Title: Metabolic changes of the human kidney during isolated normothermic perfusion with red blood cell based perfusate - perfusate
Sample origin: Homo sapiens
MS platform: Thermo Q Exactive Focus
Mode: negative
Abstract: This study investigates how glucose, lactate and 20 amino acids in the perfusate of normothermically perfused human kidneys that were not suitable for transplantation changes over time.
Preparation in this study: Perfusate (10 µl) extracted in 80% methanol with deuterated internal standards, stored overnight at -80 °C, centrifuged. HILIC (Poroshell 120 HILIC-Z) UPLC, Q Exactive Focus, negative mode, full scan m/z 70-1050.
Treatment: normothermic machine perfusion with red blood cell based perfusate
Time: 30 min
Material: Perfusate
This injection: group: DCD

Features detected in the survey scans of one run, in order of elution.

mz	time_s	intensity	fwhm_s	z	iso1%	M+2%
280.984	746	4.6e4	9	-	-	-
258.964	746	1.8e5	29	-	-	-
356.889	746	1.0e5	6	-	-	-
420.882	746	1.0e5	9	-	-	-
134.973	746	6.9e4	9	-	-	-
435.844	746	6.6e4	5	-	-	-
144.111	746	6.1e4	8	-	-	-
264.953	746	5.8e4	7	-	-	-
118.969	746	4.4e4	5	-	-	-
508.964	746	8.6e4	11	-	-	-
384.950	746	8.1e4	7	-	-	-
184.994	746	4.8e4	4	-	-	-
472.066	746	4.5e4	3	-	-	-
135.045	746	4.4e4	2	-	-	-
734.767	746	4.1e4	5	-	-	-
174.893	747	3.0e5	7	-	-	-
614.811	747	2.2e5	10	-	-	-
369.084	747	1.7e5	33	-	-	-
442.992	747	1.5e5	12	-	-	-
111.020	747	4.3e4	3	-	-	-
344.957	747	3.1e5	9	1	11	-
566.027	747	1.5e5	28	-	-	-
427.857	747	1.3e5	4	-	-	-
424.853	747	1.1e5	7	-	-	-
502.885	747	6.9e4	6	-	-	-
478.841	747	5.3e4	1	-	-	-
337.236	747	5.3e4	4	-	-	-
298.905	747	5.0e4	4	-	-	-
592.830	747	2.3e5	13	-	-	-
274.916	747	1.9e5	45	-	-	-
562.906	747	1.3e5	12	-	-	-
540.924	747	1.0e5	11	-	-	-
499.873	747	7.1e4	16	-	-	-
237.035	747	6.1e4	3	-	-	-
76.970	747	5.6e4	7	-	-	-
390.063	747	5.3e4	6	-	-	-
422.861	747	4.5e4	6	-	-	-
245.015	747	3.7e4	2	-	-	-
154.062	748	2.1e5	28	-	-	-
140.981	748	1.6e5	6	-	-	-
82.003	748	1.5e5	4	-	-	-
141.051	748	1.3e5	4	-	-	-
278.816	748	4.8e4	6	-	-	-
192.911	748	5.5e4	2	-	-	-
418.893	748	4.8e4	3	-	-	-
280.968	748	3.9e4	3	-	-	-
395.888	748	1.1e5	16	-	-	-
718.793	748	8.7e4	15	-	-	-
232.915	748	7.3e4	11	-	-	-
590.967	748	5.5e4	7	-	-	-
244.980	748	3.8e4	2	-	-	-
636.793	749	2.6e5	20	-	-	-
306.902	749	1.9e5	14	-	-	-
485.003	749	1.4e5	8	-	-	-
618.827	749	6.6e4	8	-	-	-
410.887	749	6.4e4	2	-	-	-
368.910	749	4.0e4	4	-	-	-
254.897	749	4.0e4	5	-	-	-
678.847	749	3.7e4	4	-	-	-
105.019	749	1.7e5	239	-	-	-
426.961	749	1.5e5	11	-	-	-
76.979	749	7.7e4	8	-	-	-
279.989	749	4.7e4	11	-	-	-
119.001	749	4.6e4	2	-	-	-
466.954	749	4.1e4	5	-	-	-
480.904	749	1.9e5	10	-	-	-
196.865	749	1.0e5	10	-	-	-
500.874	749	6.5e4	5	-	-	-
336.890	749	6.4e4	7	-	-	-
700.828	749	5.6e4	2	-	-	-
511.107	749	5.3e4	4	-	-	-
534.066	749	4.7e4	2	-	-	-
199.170	750	6.6e4	11	-	-	-
144.024	750	1.6e5	23	-	-	-
82.003	750	1.3e5	2	-	-	-
356.918	750	8.7e4	13	-	-	-
485.025	750	7.4e4	13	-	-	-
311.168	750	5.6e4	3	-	-	-
260.975	751	1.7e5	22	-	-	-
181.071	751	7.2e4	11	-	-	-
466.909	751	5.9e4	15	-	-	-
228.004	751	5.1e4	5	-	-	-
173.072	751	4.5e4	3	-	-	-
163.087	751	1.2e5	84	-	-	-
423.928	751	7.9e4	5	-	-	-
410.887	751	7.9e4	9	-	-	-
630.913	751	7.4e4	12	-	-	-
193.911	751	4.7e4	2	-	-	-
281.248	751	6.5e4	10	-	-	-
82.003	751	1.4e5	3	-	-	-
128.004	751	1.4e5	9	-	-	-
364.960	751	7.6e4	7	-	-	-
311.086	751	6.7e4	22	-	-	-
466.934	751	5.3e4	6	-	-	-
280.921	752	2.5e5	34	-	-	-
362.948	752	1.7e5	14	-	-	-
506.006	752	1.6e5	8	-	-	-
684.855	752	1.5e5	13	-	-	-
151.051	752	1.3e5	26	-	-	-
522.830	752	8.0e4	17	-	-	-
478.841	752	7.4e4	3	-	-	-
502.884	752	6.3e4	2	-	-	-
380.876	752	6.0e4	3	-	-	-
369.980	752	5.9e4	13	-	-	-
524.995	752	5.6e4	2	-	-	-
349.098	752	5.0e4	4	-	-	-
602.854	752	3.0e5	14	-	-	-
512.853	752	1.5e5	11	-	-	-
553.011	752	1.1e5	9	-	-	-
118.927	752	1.1e5	11	-	-	-
159.939	752	1.1e5	20	-	-	-
347.019	752	8.3e4	14	-	-	-
644.908	752	7.0e4	8	-	-	-
205.160	752	6.5e4	3	-	-	-
533.090	752	5.9e4	18	-	-	-
706.837	752	5.0e4	6	-	-	-
272.883	752	4.3e4	4	-	-	-
384.905	752	2.7e5	22	-	-	-
301.927	752	1.5e5	22	-	-	-
282.957	752	1.5e5	4	-	-	-
196.864	752	1.1e5	21	-	-	-
396.888	752	1.1e5	13	-	-	-
614.089	752	1.1e5	14	-	-	-
143.999	752	1.0e5	11	-	-	-
652.895	752	9.0e4	7	-	-	-
354.924	752	6.3e4	6	-	-	-
254.897	752	5.6e4	4	-	-	-
131.071	752	5.1e4	11	-	-	-
614.985	753	6.8e4	10	-	-	-
116.035	753	4.8e4	4	-	-	-
500.896	753	3.9e4	1	-	-	-
628.934	753	3.1e5	11	-	-	-
362.924	753	2.2e5	23	-	-	-
532.982	753	1.7e5	8	-	-	-
232.979	753	1.6e5	9	-	-	-
451.889	753	1.2e5	13	-	-	-
412.966	753	1.1e5	5	-	-	-
650.915	753	8.9e4	8	-	-	-
452.080	753	7.7e4	9	-	-	-
407.948	753	7.3e4	2	-	-	-
222.929	753	6.5e4	8	-	-	-
576.971	753	5.3e4	6	-	-	-
224.165	753	4.7e4	4	-	-	-
88.012	753	4.0e4	9	-	-	-
74.033	753	3.7e4	4	-	-	-
438.848	753	2.8e5	22	-	-	-
509.021	753	2.6e5	12	-	-	-
156.997	753	2.4e5	10	-	-	-
242.944	753	2.1e5	31	-	-	-
470.032	753	1.5e5	11	-	-	-
516.951	753	1.1e5	13	-	-	-
127.996	753	1.0e5	15	-	-	-
434.919	753	7.5e4	7	-	-	-
135.045	753	6.2e4	4	-	-	-
113.993	753	5.6e4	15	-	-	-
468.859	753	5.2e4	4	-	-	-
511.108	753	5.1e4	3	-	-	-
346.018	754	3.0e5	14	-	-	-
143.991	754	2.3e5	16	-	-	-
195.906	754	2.2e5	19	-	-	-
656.994	754	1.5e5	6	-	-	-
465.933	754	1.5e5	12	-	-	-
570.893	754	1.2e5	13	-	-	-
197.012	754	1.1e5	28	-	-	-
418.870	754	8.7e4	8	-	-	-
223.109	754	8.3e4	10	-	-	-
548.911	754	8.0e4	11	-	-	-
134.973	754	7.9e4	6	-	-	-
298.905	754	7.7e4	14	-	-	-
337.236	754	7.1e4	6	-	-	-
418.892	754	6.3e4	5	-	-	-
368.910	754	5.9e4	4	-	-	-
103.004	754	5.7e4	4	-	-	-
450.913	754	4.8e4	5	-	-	-
272.062	754	3.6e4	2	-	-	-
141.052	754	1.7e5	5	-	-	-
154.947	754	1.6e5	14	-	-	-
411.990	754	1.5e5	14	-	-	-
330.999	754	1.3e5	11	-	-	-
598.953	754	1.0e5	6	-	-	-
492.890	754	9.6e4	7	-	-	-
171.027	754	9.5e4	26	-	-	-
286.908	754	8.1e4	10	-	-	-
396.911	754	8.1e4	9	-	-	-
168.050	754	7.8e4	2	-	-	-
96.977	754	7.5e4	9	-	-	-
119.069	754	6.4e4	20	-	-	-
444.900	754	5.7e4	2	-	-	-
436.968	754	4.7e4	7	-	-	-
95.980	755	1.5e5	11	-	-	-
84.991	755	1.3e5	32	-	-	-
162.978	755	9.9e4	13	-	-	-
137.036	755	8.6e4	22	-	-	-
503.881	755	7.3e4	9	-	-	-
500.874	755	6.0e4	4	-	-	-
76.979	755	5.6e4	4	-	-	-
99.033	755	3.9e4	2	-	-	-
346.928	755	1.8e5	14	-	-	-
160.935	755	1.2e5	11	-	-	-
314.968	755	1.1e5	12	-	-	-
766.856	755	1.1e5	9	-	-	-
471.008	755	9.8e4	14	-	-	-
392.937	755	7.9e4	4	-	-	-
440.898	755	6.9e4	9	-	-	-
554.069	755	4.2e4	9	-	-	-
532.087	755	3.0e5	19	-	-	-
510.106	755	2.6e5	20	-	-	-
486.912	755	2.5e5	15	-	-	-
324.884	755	2.3e5	25	-	-	-
248.986	755	2.3e5	30	-	-	-
443.951	755	2.0e5	17	-	-	-
662.873	755	1.7e5	12	-	-	-
114.934	755	1.5e5	15	-	-	-
383.930	755	1.5e5	9	-	-	-
488.890	755	1.4e5	13	-	-	-
171.139	755	1.3e5	646	-	-	-
710.936	755	9.9e4	5	-	-	-
192.911	755	9.7e4	11	-	-	-
547.936	755	8.6e4	9	-	-	-
384.930	755	7.9e4	5	-	-	-
738.997	755	6.7e4	4	-	-	-
317.976	755	5.1e4	6	-	-	-
278.817	755	4.9e4	2	-	-	-
241.217	755	4.4e4	6	-	-	-
415.964	756	9.4e4	5	-	-	-
412.991	756	9.3e4	7	-	-	-
76.970	756	8.2e4	9	-	-	-
362.898	756	8.0e4	4	-	-	-
307.002	756	6.0e4	9	-	-	-
475.921	756	5.0e4	2	-	-	-
90.028	756	4.4e4	4	-	-	-
337.925	756	4.4e4	3	-	-	-
117.929	756	3.1e5	9	-	-	-
166.993	756	2.6e5	24	-	-	-
406.887	756	2.1e5	21	-	-	-
82.003	756	1.7e5	3	-	-	-
96.976	756	1.7e5	9	-	-	-
606.953	756	1.7e5	8	-	-	-
451.087	756	1.4e5	14	-	-	-
373.010	756	1.4e5	14	-	-	-
439.107	756	1.2e5	4	-	-	-
423.928	756	1.0e5	6	-	-	-
157.087	756	1.0e5	43	-	-	-
633.033	756	8.8e4	10	-	-	-
332.910	756	7.2e4	5	-	-	-
250.145	756	6.4e4	38	-	-	-
455.013	756	6.3e4	7	-	-	-
448.949	756	4.9e4	2	-	-	-
330.989	756	1.3e5	16	-	-	-
178.927	756	1.3e5	16	-	-	-
173.957	756	1.1e5	15	-	-	-
364.960	756	9.3e4	2	-	-	-
254.897	756	7.3e4	3	-	-	-
237.036	756	6.9e4	11	-	-	-
280.968	756	5.9e4	13	-	-	-
171.986	756	5.5e4	4	-	-	-
97.026	757	8.2e4	9	-	-	-
493.993	757	8.1e4	13	-	-	-
624.834	757	7.3e4	15	-	-	-
219.175	757	6.8e4	33	-	-	-
244.962	757	6.1e4	3	-	-	-
407.947	757	5.9e4	3	-	-	-
274.887	757	5.8e4	4	-	-	-
680.954	757	5.1e4	5	-	-	-
279.066	757	5.0e4	10	-	-	-
83.033	757	3.5e4	2	-	-	-
98.980	757	3.7e4	10	-	-	-
147.066	757	1.1e5	26	-	-	-
428.932	757	9.1e4	11	-	-	-
430.849	757	5.1e4	4	-	-	-
183.013	758	1.8e5	21	-	-	-
658.774	758	9.9e4	4	-	-	-
670.010	758	9.4e4	6	-	-	-
460.830	758	8.4e4	20	-	-	-
217.003	758	6.5e4	32	-	-	-
452.080	758	4.6e4	1	-	-	-
434.948	758	2.3e5	15	-	-	-
115.007	758	2.2e5	3	-	-	-
124.001	758	1.3e5	27	-	-	-
100.010	758	2.4e5	29	-	-	-
444.952	758	7.6e4	16	-	-	-
368.910	758	5.7e4	5	-	-	-
364.903	758	5.0e4	3	-	-	-
278.816	758	4.2e4	10	-	-	-
242.080	758	4.2e4	2	-	-	-
568.914	759	2.1e5	13	-	-	-
115.076	759	8.7e4	14	-	-	-
223.108	759	8.1e4	10	-	-	-
472.067	759	8.0e4	8	-	-	-
494.969	759	7.7e4	13	-	-	-
408.867	759	7.0e4	10	-	-	-
336.890	759	6.9e4	7	-	-	-
384.930	759	6.7e4	6	-	-	-
340.990	759	6.0e4	15	-	-	-
581.875	759	4.6e4	3	-	-	-
508.963	759	3.6e4	2	-	-	-
151.026	759	2.8e5	30	-	-	-
588.008	759	1.6e5	23	-	-	-
164.978	759	1.4e5	27	-	-	-
310.934	759	1.3e5	16	-	-	-
430.098	759	1.2e5	16	-	-	-
389.030	759	1.2e5	9	-	-	-
417.869	759	1.0e5	17	-	-	-
342.894	759	9.0e4	2	-	-	-
542.832	759	7.5e4	17	-	-	-
468.858	759	7.0e4	4	-	-	-
85.029	759	4.3e4	2	-	-	-
248.996	759	1.6e5	18	-	-	-
82.003	759	1.6e5	6	-	-	-
84.009	759	1.0e5	14	-	-	-
145.970	759	9.7e4	14	-	-	-
389.005	759	9.2e4	3	-	-	-
354.892	759	6.2e4	7	-	-	-
505.932	759	5.4e4	4	-	-	-
330.963	759	1.1e5	10	-	-	-
462.880	759	9.3e4	12	-	-	-
143.999	759	8.9e4	14	-	-	-
76.979	759	6.7e4	3	-	-	-
193.911	759	6.1e4	6	-	-	-
265.016	760	1.1e5	17	-	-	-
248.960	760	9.7e4	24	-	-	-
184.994	760	9.4e4	22	-	-	-
205.974	760	8.5e4	10	-	-	-
162.978	760	8.5e4	9	-	-	-
436.928	760	5.0e4	9	-	-	-
272.958	760	3.3e4	2	-	-	-
244.962	760	6.6e4	10	-	-	-
111.000	760	6.5e4	8	-	-	-
134.865	760	4.8e4	3	-	-	-
474.941	760	4.3e4	4	-	-	-
396.971	760	7.7e4	11	-	-	-
169.011	760	6.5e4	4	-	-	-
591.023	760	4.1e4	2	-	-	-
302.927	761	7.6e4	12	-	-	-
149.072	761	1.3e5	11	-	-	-
354.924	761	6.3e4	12	-	-	-
418.870	761	6.2e4	10	-	-	-
272.883	761	4.0e4	3	-	-	-
124.040	761	7.6e4	37	-	-	-
164.011	761	6.4e4	4	-	-	-
201.412	761	6.2e4	8	-	-	-
444.900	761	5.6e4	4	-	-	-
364.903	761	4.9e4	5	-	-	-
111.947	761	4.5e4	5	-	-	-
254.961	761	4.0e4	3	-	-	-
115.007	762	2.9e5	22	-	-	-
143.023	762	1.5e5	11	-	-	-
446.880	762	8.0e4	13	-	-	-
206.950	762	4.4e4	4	-	-	-
386.885	762	8.1e4	26	-	-	-
101.010	762	7.8e4	5	-	-	-
511.108	762	5.5e4	7	-	-	-
241.217	762	5.0e4	8	-	-	-
293.175	762	4.4e4	5	-	-	-
412.992	762	4.1e4	7	-	-	-
455.013	762	4.6e4	4	-	-	-
428.932	763	4.3e4	2	-	-	-
317.976	763	4.0e4	3	-	-	-
182.988	763	2.0e5	23	-	-	-
190.955	763	8.0e4	5	-	-	-
196.866	763	7.8e4	9	-	-	-
168.980	763	6.5e4	4	-	-	-
119.001	763	4.9e4	9	-	-	-
223.110	763	4.8e4	6	-	-	-
222.933	763	4.7e4	5	-	-	-
418.892	763	4.4e4	4	-	-	-
460.903	763	4.0e4	3	-	-	-
278.820	763	3.3e4	4	-	-	-
248.057	763	8.1e4	2	-	-	-
392.042	763	7.3e4	17	-	-	-
281.248	763	5.2e4	15	-	-	-
315.254	763	4.4e4	1	-	-	-
337.236	764	3.7e4	3	-	-	-
534.066	764	3.4e4	2	-	-	-
370.077	764	9.0e4	29	-	-	-
129.092	764	6.8e4	3	-	-	-
76.979	764	6.2e4	6	-	-	-
396.911	764	5.4e4	8	-	-	-
188.059	764	4.6e4	2	-	-	-
254.897	764	4.3e4	10	-	-	-
138.999	764	3.4e4	2	-	-	-
314.908	765	2.1e5	35	-	-	-
141.052	765	1.4e5	8	-	-	-
232.965	765	1.3e5	21	-	-	-
82.003	765	1.2e5	2	-	-	-
354.891	765	5.5e4	6	-	-	-
141.974	765	4.2e4	3	-	-	-
318.876	765	3.8e4	2	-	-	-
140.982	765	1.2e5	3	-	-	-
253.217	765	4.8e4	7	-	-	-
296.913	765	4.1e4	5	-	-	-
144.111	765	5.3e4	17	-	-	-
74.033	765	4.3e4	6	-	-	-
174.896	766	2.1e5	8	-	-	-
197.014	766	8.1e4	7	-	-	-
165.951	766	5.2e4	2	-	-	-
111.947	766	5.2e4	13	-	-	-
80.012	766	1.8e5	38	-	-	-
177.983	766	7.7e4	5	-	-	-
279.066	766	3.4e4	4	-	-	-
